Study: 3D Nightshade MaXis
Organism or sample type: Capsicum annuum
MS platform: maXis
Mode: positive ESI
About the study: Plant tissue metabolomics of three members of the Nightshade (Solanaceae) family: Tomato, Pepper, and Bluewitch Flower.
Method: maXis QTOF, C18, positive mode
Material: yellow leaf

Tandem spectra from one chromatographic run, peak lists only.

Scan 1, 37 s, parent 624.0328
624.037 | 3
622.029 | 100
558.013 | 6
540.005 | 15
477.988 | 7
475.993 | 3
455.987 | 3
415.970 | 3
393.971 | 3
331.952 | 4

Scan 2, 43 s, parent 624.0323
622.029 | 100
558.017 | 6
540.005 | 14
477.987 | 6
475.991 | 4
455.987 | 3
415.972 | 3
413.974 | 2
393.967 | 4
331.951 | 3

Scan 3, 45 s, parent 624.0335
622.028 | 100
558.018 | 5
541.006 | 2
540.005 | 16
477.989 | 6
475.991 | 3
455.986 | 4
415.972 | 2
413.976 | 3
393.969 | 3

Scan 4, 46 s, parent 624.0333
624.033 | 3
622.029 | 100
558.018 | 6
540.006 | 15
477.987 | 7
475.992 | 5
455.985 | 5
413.975 | 4
393.969 | 5
331.951 | 4

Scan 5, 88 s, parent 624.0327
624.035 | 3
622.029 | 100
558.014 | 7
540.006 | 17
477.988 | 7
475.992 | 4
455.986 | 4
415.970 | 3
393.969 | 4
331.953 | 3

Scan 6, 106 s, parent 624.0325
624.029 | 3
622.029 | 100
558.015 | 6
540.006 | 13
477.989 | 6
455.987 | 3
415.969 | 3
413.975 | 4
393.970 | 4
331.952 | 3

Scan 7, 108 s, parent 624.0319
624.032 | 2
622.029 | 100
558.018 | 7
540.005 | 12
477.989 | 8
475.989 | 4
455.983 | 3
413.977 | 3
393.970 | 4
351.959 | 2

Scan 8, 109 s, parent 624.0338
622.029 | 100
558.016 | 5
540.005 | 16
477.988 | 6
475.989 | 5
455.986 | 3
415.970 | 3
413.977 | 3
393.969 | 4
351.959 | 3

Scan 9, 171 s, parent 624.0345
624.033 | 4
622.029 | 100
558.016 | 5
540.006 | 14
477.989 | 8
475.993 | 5
455.987 | 4
415.970 | 2
393.971 | 4
351.956 | 3

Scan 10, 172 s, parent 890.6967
620.094 | 6
619.097 | 15
493.019 | 6
487.056 | 6
379.037 | 7
361.025 | 9
343.011 | 7
289.059 | 5
288.057 | 18
287.054 | 100

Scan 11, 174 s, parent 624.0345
624.033 | 4
622.028 | 100
558.014 | 5
541.013 | 3
540.005 | 12
477.989 | 8
475.990 | 5
455.986 | 3
415.970 | 2
393.969 | 5

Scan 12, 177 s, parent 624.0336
624.031 | 3
622.028 | 100
558.016 | 6
541.007 | 3
540.007 | 14
477.987 | 6
475.991 | 6
455.986 | 4
413.977 | 3
393.967 | 6

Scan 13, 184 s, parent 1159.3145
595.168 | 5
565.153 | 3
302.073 | 25
301.069 | 100
272.062 | 6
271.059 | 72

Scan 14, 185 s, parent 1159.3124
595.163 | 7
565.157 | 6
433.107 | 4
303.075 | 5
302.072 | 22
301.069 | 100
272.062 | 6
271.059 | 74

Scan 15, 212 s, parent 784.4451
784.446 | 31
460.339 | 26
445.347 | 12
444.348 | 18
443.332 | 25
442.327 | 48
238.142 | 18
142.122 | 12
125.114 | 10
124.111 | 100

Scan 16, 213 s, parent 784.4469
784.443 | 23
460.339 | 22
444.343 | 17
443.334 | 18
442.331 | 31
238.141 | 10
145.048 | 11
142.122 | 12
125.114 | 12
124.111 | 100

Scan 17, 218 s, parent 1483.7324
497.273 | 34
479.262 | 100
461.251 | 33
443.241 | 23
333.204 | 57
315.193 | 33
301.214 | 36
297.181 | 24
241.107 | 53
111.079 | 28

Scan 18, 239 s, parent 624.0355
622.029 | 100
558.015 | 6
540.006 | 16
477.988 | 8
476.992 | 3
475.991 | 3
455.986 | 3
415.969 | 3
393.968 | 4
351.959 | 2

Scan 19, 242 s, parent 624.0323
624.034 | 3
622.029 | 100
558.015 | 5
541.007 | 3
540.003 | 14
477.987 | 6
475.993 | 4
455.985 | 3
415.970 | 3
393.969 | 6

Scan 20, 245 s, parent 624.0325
624.039 | 4
622.030 | 100
558.016 | 6
540.005 | 13
477.987 | 5
475.992 | 3
455.987 | 4
415.972 | 4
413.978 | 3
393.971 | 4

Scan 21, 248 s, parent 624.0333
624.034 | 3
622.029 | 100
558.016 | 6
540.003 | 12
477.987 | 9
475.992 | 3
455.987 | 5
415.972 | 3
393.967 | 4
331.952 | 3

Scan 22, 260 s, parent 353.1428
353.144 | 100
294.078 | 19
262.088 | 6
185.050 | 5

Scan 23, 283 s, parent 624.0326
624.031 | 3
622.029 | 100
558.014 | 6
541.009 | 3
540.005 | 17
477.988 | 6
475.996 | 4
455.987 | 3
413.975 | 4
393.969 | 7

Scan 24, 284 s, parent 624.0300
622.029 | 100
558.017 | 6
541.009 | 4
540.003 | 12
477.990 | 7
475.991 | 5
455.986 | 4
413.973 | 5
393.969 | 4
331.951 | 3

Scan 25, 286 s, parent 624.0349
624.026 | 3
622.028 | 100
558.014 | 6
540.005 | 16
477.988 | 6
475.990 | 5
415.967 | 4
413.974 | 3
393.969 | 6
331.951 | 3

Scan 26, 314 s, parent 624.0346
624.032 | 3
622.028 | 100
558.014 | 6
540.005 | 17
477.991 | 5
475.993 | 4
455.989 | 3
415.972 | 3
413.977 | 3
393.970 | 4

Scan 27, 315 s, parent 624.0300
624.029 | 2
622.028 | 100
540.004 | 15
477.989 | 7
475.992 | 3
455.986 | 3
415.972 | 3
393.970 | 4
331.954 | 2
290.926 | 3

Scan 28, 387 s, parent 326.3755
326.378 | 100
186.220 | 12

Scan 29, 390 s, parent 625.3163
623.032 | 27
622.029 | 100
558.018 | 13
540.002 | 18
477.981 | 9
455.985 | 7
413.977 | 8
393.975 | 10
351.961 | 6
329.956 | 10

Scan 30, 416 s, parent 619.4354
558.015 | 35
541.013 | 15
540.002 | 100
477.987 | 31
475.993 | 32
455.990 | 24
415.971 | 22
413.978 | 14
393.970 | 25
331.955 | 19
